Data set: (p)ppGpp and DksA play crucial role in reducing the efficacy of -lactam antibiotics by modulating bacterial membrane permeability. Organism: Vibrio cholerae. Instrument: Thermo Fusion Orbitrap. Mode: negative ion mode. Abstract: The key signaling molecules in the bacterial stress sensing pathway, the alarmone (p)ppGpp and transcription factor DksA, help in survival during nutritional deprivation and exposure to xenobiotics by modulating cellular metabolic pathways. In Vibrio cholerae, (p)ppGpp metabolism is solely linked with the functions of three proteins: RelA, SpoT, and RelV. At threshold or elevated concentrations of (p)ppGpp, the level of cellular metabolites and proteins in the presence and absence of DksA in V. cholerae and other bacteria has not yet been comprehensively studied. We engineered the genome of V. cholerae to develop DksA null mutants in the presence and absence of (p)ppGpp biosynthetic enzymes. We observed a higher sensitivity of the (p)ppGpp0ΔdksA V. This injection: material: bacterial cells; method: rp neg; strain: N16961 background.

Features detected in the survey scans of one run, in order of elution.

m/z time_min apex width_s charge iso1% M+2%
143.8650 4.36 6.2e3 60 - - -
186.8976 4.36 5.7e3 35 - - -
102.9334 4.36 3.2e3 34 - - -
312.0673 4.39 2.3e4 11 - - -
478.0559 4.39 1.8e4 7 - - -
144.0665 4.39 1.3e4 480 - - -
607.6696 4.42 1.3e4 7 - - -
68.9955 4.42 4.3e3 21 - - -
285.0005 4.42 3.9e3 14 - - -
164.0716 4.45 2.7e4 5 - - -
610.6299 4.45 1.2e4 11 - - -
149.0243 4.45 5.0e3 51 - - -
280.9384 4.45 4.8e3 27 - - -
232.9351 4.45 4.4e3 161 - - -
121.9439 4.48 1.9e4 51 - - -
125.0355 4.48 1.8e4 5 - - -
346.1621 4.48 1.7e4 11 - - -
584.1742 4.48 1.5e4 16 2 52 -
623.2321 4.51 9.3e3 7 - - -
210.9497 4.51 9.0e3 110 - - -
237.9078 4.51 4.5e3 18 - - -
137.8989 4.51 4.0e3 28 - - -
201.1133 4.51 3.8e3 57 - - -
760.2547 4.54 2.2e4 7 - - -
90.9927 4.54 1.7e4 27 - - -
470.5633 4.54 1.4e4 9 - - -
330.1673 4.54 1.2e4 11 - - -
388.8741 4.54 5.0e3 23 - - -
220.1469 4.54 4.7e3 35 - - -
131.0348 4.56 3.6e4 9 - - -
286.1774 4.56 2.7e4 5 - - -
443.8656 4.56 1.0e4 140 - - -
383.0524 4.56 8.9e3 25 - - -
91.2349 4.56 6.8e3 16 - - -
179.0349 4.56 5.3e3 44 - - -
267.0099 4.56 3.0e3 16 - - -
732.2601 4.59 1.3e4 7 - - -
229.9373 4.59 5.7e3 195 - - -
90.7736 4.59 5.7e3 7 - - -
208.9352 4.59 4.2e3 25 - - -
122.8940 4.59 3.8e3 11 - - -
217.8501 4.59 3.7e3 32 - - -
155.0349 4.59 3.4e3 35 - - -
306.9242 4.59 2.8e3 12 - - -
360.1779 4.62 2.4e4 7 - - -
91.0143 4.62 1.7e4 16 - - -
409.0063 4.62 1.2e4 41 - - -
324.8810 4.62 4.2e3 96 - - -
297.9008 4.62 4.2e3 18 - - -
203.8863 4.62 3.8e3 21 - - -
343.8672 4.62 3.1e3 27 - - -
90.9522 4.62 2.8e3 19 - - -
217.1194 4.65 3.3e4 7 - - -
288.1567 4.65 1.0e4 12 - - -
208.9365 4.65 6.5e3 25 - - -
315.1677 4.65 5.4e3 14 - - -
198.9364 4.65 5.4e3 158 - - -
177.0404 4.65 3.6e3 18 - - -
98.9557 4.65 3.2e3 14 - - -
88.9879 4.65 2.8e3 25 - - -
254.9898 4.65 2.7e3 18 - - -
746.2392 4.68 2.9e4 7 - - -
244.1304 4.68 1.5e4 7 - - -
602.6718 4.68 1.1e4 9 - - -
567.1322 4.68 9.5e3 5 - - -
524.6707 4.68 7.2e3 9 - - -
173.1183 4.68 4.1e3 35 - - -
111.0086 4.68 4.0e3 25 - - -
110.9756 4.68 3.9e3 16 - - -
456.8787 4.68 3.7e3 23 - - -
174.8288 4.68 3.6e3 14 - - -
531.8835 4.68 3.5e3 12 - - -
443.8311 4.68 3.3e3 19 - - -
401.8524 4.68 3.2e3 18 - - -
663.2271 4.71 1.8e4 7 - - -
335.8911 4.71 1.7e4 160 - - -
299.9193 4.71 1.5e4 317 - - -
136.8630 4.71 1.0e4 16 - - -
163.9287 4.71 6.6e3 71 - - -
147.0297 4.71 5.5e3 138 - - -
253.8269 4.71 5.0e3 30 - - -
424.8184 4.71 4.4e3 39 - - -
332.9221 4.71 4.4e3 18 - - -
400.9094 4.71 4.1e3 23 - - -
271.8350 4.71 3.3e3 27 - - -
303.8962 4.71 2.9e3 12 - - -
279.8569 4.74 7.0e3 97 - - -
520.9106 4.74 6.4e3 23 - - -
223.9630 4.74 5.0e3 99 - - -
511.8531 4.74 4.7e3 25 - - -
459.8844 4.74 4.6e3 27 - - -
257.9549 4.74 3.8e3 23 - - -
334.8804 4.74 3.3e3 11 - - -
266.8510 4.74 3.2e3 14 - - -
112.9708 4.74 2.5e3 14 - - -
258.9160 4.77 2.8e4 346 - - -
112.9991 4.77 1.9e4 265 - - -
325.8623 4.77 1.5e4 223 - - -
582.8809 4.77 5.4e3 34 - - -
216.8802 4.77 4.6e3 32 - - -
193.0353 4.77 3.9e3 108 - - -
162.9398 4.77 3.8e3 23 - - -
617.2254 4.77 3.6e3 159 - - -
438.8740 4.77 3.1e3 19 - - -
112.0038 4.77 3.0e3 16 - - -
207.9186 4.80 2.3e4 250 - - -
535.0848 4.80 1.8e4 21 2 62 -
327.1176 4.80 9.9e3 7 - - -
588.6901 4.80 7.8e3 9 - - -
225.9267 4.80 6.9e3 19 - - -
174.8287 4.80 5.4e3 9 - - -
307.8959 4.80 4.4e3 94 - - -
524.8490 4.80 4.0e3 19 - - -
308.9164 4.80 3.9e3 25 - - -
598.8538 4.80 3.4e3 19 - - -
146.9614 4.83 1.5e4 12 - - -
561.5404 4.83 1.1e4 11 2 43 -
208.9365 4.83 7.4e3 16 - - -
122.8940 4.83 4.5e3 37 - - -
246.9653 4.83 4.3e3 11 - - -
282.9411 4.83 3.9e3 14 - - -
168.9489 4.83 3.8e3 41 - - -
456.8616 4.83 3.8e3 58 - - -
504.8647 4.83 3.4e3 12 - - -
179.9811 4.83 3.4e3 34 - - -
296.8904 4.83 3.4e3 19 - - -
146.9318 4.83 3.3e3 27 - - -
82.9717 4.86 3.6e4 57 - - -
96.9599 4.86 3.5e4 12 - - -
201.1245 4.86 1.9e4 7 - - -
102.9486 4.86 1.2e4 289 - - -
114.9896 4.86 8.8e3 27 - - -
302.1723 4.86 6.6e3 27 - - -
311.9438 4.86 4.6e3 16 - - -
219.9516 4.89 7.0e3 42 - - -
233.8612 4.89 4.1e3 12 - - -
317.8924 4.89 3.2e3 19 - - -
181.9472 4.89 2.8e3 16 - - -
150.9827 4.92 1.5e4 156 - - -
276.0549 4.92 1.3e4 7 - - -
653.2113 4.92 6.9e3 9 - - -
195.8552 4.92 5.6e3 60 - - -
325.9013 4.92 5.5e3 119 - - -
124.0402 4.92 3.9e3 44 - - -
102.9334 4.92 3.2e3 14 - - -
170.8332 4.95 2.1e4 305 - - -
168.8362 4.95 1.6e4 128 - - -
163.0377 4.95 1.4e4 7 - - -
172.8301 4.95 1.2e4 50 - - -
191.8550 4.95 1.2e4 41 - - -
157.0505 4.95 1.1e4 243 - - -
141.8680 4.95 9.7e3 32 - - -
197.8521 4.95 7.0e3 12 - - -
159.8786 4.95 7.0e3 27 - - -
172.8320 4.95 5.3e3 46 - - -
167.8366 4.95 4.5e3 30 - - -
146.0457 4.95 4.4e3 48 - - -
261.8134 4.95 4.2e3 32 - - -
377.0056 4.95 3.3e3 14 - - -
191.0197 4.95 3.3e3 23 - - -
148.9389 4.95 3.1e3 16 - - -
245.1144 4.98 1.6e4 7 - - -
158.8466 4.98 8.3e3 73 - - -
123.9463 4.98 5.9e3 85 - - -
174.8285 4.98 4.9e3 16 - - -
191.0136 4.98 4.5e3 87 - - -
166.8331 4.98 4.4e3 35 - - -
159.0073 4.98 4.0e3 50 - - -
256.8221 4.98 2.9e3 18 - - -
90.9954 5.01 1.3e4 44 - - -
187.0611 5.01 1.3e4 11 - - -
231.0446 5.01 7.8e3 7 - - -
90.7732 5.01 5.1e3 30 - - -
486.9035 5.01 4.0e3 21 - - -
316.1516 5.04 2.2e4 11 - - -
136.8630 5.04 1.1e4 69 - - -
330.1673 5.04 1.0e4 9 - - -
164.9569 5.04 1.0e4 167 - - -
298.1775 5.04 6.5e3 9 - - -
421.8837 5.07 6.7e3 73 - - -
115.0147 5.07 4.3e3 55 - - -
191.9308 5.07 4.2e3 9 - - -
250.1450 5.07 2.9e3 18 - - -
140.0351 5.07 2.7e3 9 - - -
90.9932 5.10 1.9e4 21 - - -
454.0317 5.10 1.9e4 7 - - -
91.0143 5.10 1.9e4 69 - - -
758.2393 5.10 1.6e4 7 - - -
409.0729 5.13 3.0e4 5 - - -
382.0538 5.13 2.3e4 5 - - -
323.0886 5.13 6.8e3 7 - - -
388.8741 5.13 4.0e3 18 - - -
85.0293 5.13 3.9e3 18 - - -
242.8876 5.13 3.5e3 18 - - -
129.0556 5.15 3.5e4 131 - - -
139.0399 5.15 3.3e3 30 - - -
306.9244 5.15 3.1e3 11 - - -
475.8376 5.15 2.8e3 12 - - -
372.0800 5.18 2.4e4 5 - - -
76.9878 5.18 4.5e3 44 - - -
68.9955 5.18 3.3e3 28 - - -
125.0355 5.18 3.2e3 25 - - -
164.9474 5.21 5.0e3 62 - - -
169.0869 5.21 4.6e3 27 - - -
111.0086 5.21 3.3e3 19 - - -
267.0100 5.21 2.8e3 14 - - -
96.9599 5.24 3.4e4 106 - - -
192.9589 5.24 5.3e3 87 - - -
510.8817 5.24 4.0e3 16 - - -
74.0245 5.24 3.6e3 44 - - -
302.9911 5.24 3.3e3 32 - - -
193.9519 5.24 3.3e3 14 - - -
167.8366 5.24 3.2e3 9 - - -
117.0556 5.27 3.4e4 9 - - -
300.1931 5.27 2.4e4 5 - - -
750.2110 5.27 2.2e4 7 1 38 -
306.9377 5.27 1.9e4 145 - - -
783.3164 5.27 1.8e4 5 2 90 -
772.1930 5.27 9.3e3 7 - - -
143.8650 5.27 5.7e3 12 - - -
196.9439 5.27 4.9e3 106 - - -
403.8786 5.27 4.8e3 27 - - -
139.0035 5.27 2.4e3 12 - - -
82.9717 5.30 3.1e4 43 - - -
920.3750 5.30 2.9e4 5 - - -
90.9925 5.30 1.6e4 20 - - -
375.8781 5.30 1.5e4 176 - - -
403.5560 5.30 9.2e3 36 - - -
208.9364 5.30 6.7e3 28 - - -
128.8779 5.30 6.5e3 121 - - -
334.9974 5.30 3.8e3 12 - - -
141.0192 5.30 3.6e3 16 - - -
88.0120 5.30 3.2e3 19 - - -
276.0549 5.33 1.8e4 7 - - -
416.8470 5.33 5.8e3 103 - - -
196.0107 5.33 5.3e3 23 - - -
456.8788 5.33 5.2e3 103 - - -
118.9924 5.33 4.7e3 160 - - -
101.9335 5.33 3.9e3 25 - - -
227.9668 5.33 3.8e3 48 - - -
553.8748 5.33 3.7e3 12 - - -
469.8404 5.33 3.6e3 14 - - -
228.9029 5.33 3.0e3 12 - - -
76.0119 5.33 2.9e3 19 - - -
232.9445 5.36 2.8e3 14 - - -
189.8706 5.36 2.4e3 16 - - -
112.9991 5.39 1.6e4 53 - - -
292.1305 5.39 6.1e3 11 - - -
375.8439 5.39 5.5e3 151 - - -
134.9878 5.39 4.9e3 28 - - -
162.9398 5.39 4.4e3 34 - - -
150.9986 5.39 4.4e3 14 - - -
90.7736 5.39 4.3e3 9 - - -
169.8336 5.39 3.9e3 18 - - -
127.0018 5.39 3.8e3 11 - - -
83.0500 5.39 3.7e3 25 - - -
237.9078 5.42 4.3e3 46 - - -
306.9243 5.42 4.0e3 87 - - -
352.9123 5.42 2.8e3 9 - - -
229.1559 5.45 3.3e4 7 - - -
159.1025 5.45 6.0e3 80 - - -
171.1026 5.45 5.3e3 181 - - -
270.9710 5.45 4.9e3 149 - - -
392.8684 5.45 4.9e3 140 - - -
169.0505 5.45 4.2e3 60 - - -
367.0521 5.45 4.1e3 12 - - -
412.8990 5.45 4.0e3 39 - - -
605.8886 5.45 3.3e3 20 - - -
323.9004 5.45 3.3e3 12 - - -
317.9515 5.45 3.3e3 11 - - -
227.1038 5.48 1.3e4 11 - - -
149.0242 5.48 6.0e3 153 - - -
460.8559 5.48 5.2e3 172 - - -
174.8288 5.48 4.9e3 13 - - -
199.0976 5.48 4.2e3 48 - - -
176.9602 5.48 4.0e3 59 - - -
452.8498 5.48 2.7e3 9 - - -
161.0818 5.51 1.3e4 7 - - -
384.0422 5.51 7.9e3 12 - - -
324.9427 5.51 5.5e3 48 - - -
356.8308 5.51 3.8e3 25 - - -
95.0249 5.51 2.6e3 23 - - -
748.1953 5.54 2.7e4 9 - - -
346.1622 5.54 1.1e4 11 - - -
770.1773 5.54 1.1e4 7 - - -
191.9315 5.54 4.9e3 39 - - -
219.0875 5.54 4.8e3 9 - - -
289.9344 5.54 4.3e3 21 - - -
161.8497 5.54 4.3e3 50 - - -
181.0717 5.54 4.2e3 50 - - -
387.1886 5.54 4.2e3 9 - - -
597.1681 5.54 3.8e3 16 - - -
492.8059 5.54 2.7e3 12 - - -
920.8767 5.57 1.3e4 5 - - -
558.0548 5.57 1.2e4 9 - - -
316.1516 5.57 1.1e4 5 - - -
174.8284 5.57 4.4e3 21 - - -
154.9327 5.57 3.2e3 25 - - -
199.8994 5.57 2.7e3 12 - - -
183.0298 5.60 3.5e4 5 - - -
249.0018 5.60 2.3e4 7 - - -
208.9364 5.60 7.5e3 9 - - -
507.8760 5.60 6.3e3 14 - - -
191.9289 5.60 3.8e3 32 - - -
188.9980 5.60 3.5e3 23 - - -
417.8999 5.60 3.4e3 18 - - -
429.8598 5.60 3.3e3 32 - - -
222.9500 5.60 3.2e3 18 - - -
159.9818 5.60 3.1e3 21 - - -
117.0192 5.63 3.1e4 211 - - -
172.0073 5.63 1.2e4 9 - - -
90.9954 5.63 1.2e4 37 - - -
114.0195 5.63 5.5e3 158 - - -
361.8723 5.63 4.1e3 78 - - -
181.9766 5.63 3.3e3 29 - - -
246.9653 5.63 3.1e3 27 - - -
107.9936 5.63 2.9e3 18 - - -
297.9009 5.63 2.6e3 11 - - -
134.8647 5.66 2.2e4 193 - - -
91.0146 5.66 1.3e4 16 - - -
330.1673 5.66 7.4e3 13 - - -
101.9408 5.66 4.7e3 32 - - -
143.8650 5.66 4.4e3 66 - - -
200.9980 5.66 4.3e3 53 - - -
203.8863 5.66 4.1e3 32 - - -
365.8888 5.66 3.9e3 13 - - -
148.9186 5.69 8.1e3 85 - - -
527.8719 5.69 4.2e3 16 - - -
88.9879 5.69 3.9e3 25 - - -
360.1778 5.72 9.3e3 9 - - -
91.2348 5.72 8.4e3 21 - - -
388.8740 5.72 4.6e3 69 - - -
134.9878 5.72 4.1e3 14 - - -
177.0404 5.72 3.9e3 21 - - -
90.9925 5.75 1.4e4 14 - - -
94.9948 5.75 4.1e3 7 - - -
146.9875 5.75 4.0e3 21 - - -
151.0399 5.75 3.4e3 30 - - -
130.9575 5.75 3.0e3 14 - - -
104.9537 5.78 2.4e4 121 - - -
394.5296 5.78 1.5e4 7 - - -
133.0141 5.78 3.9e3 59 - - -
267.0099 5.78 3.8e3 9 - - -
485.8872 5.78 3.0e3 11 - - -
113.0002 5.78 3.0e3 16 - - -
143.1076 5.78 2.9e3 18 - - -
790.0668 5.81 3.0e4 7 1 20 -
298.1774 5.81 1.4e4 9 - - -
808.0773 5.81 1.4e4 7 - - -
415.2200 5.81 1.2e4 5 - - -
452.8499 5.81 4.5e3 21 - - -
222.9490 5.81 3.9e3 18 - - -
269.8381 5.81 3.9e3 29 - - -
269.2125 5.81 3.3e3 18 - - -
502.2521 5.84 3.4e4 5 - - -
312.1931 5.84 1.2e4 9 - - -
209.9190 5.84 7.1e3 124 - - -
142.9961 5.84 6.0e3 67 - - -
317.9515 5.84 3.7e3 27 - - -
592.8366 5.84 3.5e3 20 - - -
85.0293 5.84 3.2e3 20 - - -
224.9993 5.84 2.9e3 16 - - -
134.0471 5.87 3.4e4 41 - - -
409.0064 5.87 4.5e3 20 - - -
243.9471 5.87 4.5e3 55 - - -
149.0030 5.87 4.2e3 21 - - -
365.8494 5.87 2.9e3 14 - - -
528.8436 5.87 2.3e3 12 - - -
698.2180 5.90 2.3e4 7 - - -
348.6054 5.90 8.7e3 14 - - -
263.9557 5.90 4.7e3 21 - - -
365.8837 5.90 3.3e3 14 - - -
163.8468 5.90 3.2e3 20 - - -
236.9993 5.90 3.2e3 12 - - -
172.9412 5.90 3.1e3 18 - - -
273.0341 5.93 7.1e3 9 - - -
527.8721 5.93 5.0e3 14 - - -
187.8735 5.93 4.8e3 36 - - -
137.0243 5.96 3.2e4 9 - - -
275.9062 5.96 9.5e3 222 - - -
185.0819 5.96 9.0e3 204 - - -
214.9534 5.96 4.9e3 66 - - -
187.9344 5.96 3.5e3 23 - - -
424.8185 5.96 3.3e3 16 - - -
498.9162 5.98 4.3e3 12 - - -
275.9188 5.98 4.2e3 64 - - -
525.1284 5.98 4.0e3 16 - - -
297.9008 5.98 3.8e3 34 - - -
126.9791 5.98 3.0e3 12 - - -
333.8650 5.98 2.6e3 9 - - -
269.0669 6.01 2.6e4 7 - - -
208.9366 6.01 9.9e3 36 - - -
192.9934 6.01 7.2e3 140 - - -
222.9499 6.01 4.4e3 16 - - -
233.8612 6.01 4.2e3 78 - - -
262.9119 6.01 3.8e3 50 - - -
122.8940 6.01 3.5e3 25 - - -
68.9955 6.01 3.1e3 32 - - -
241.8993 6.01 2.9e3 11 - - -
134.9877 6.01 2.3e3 18 - - -
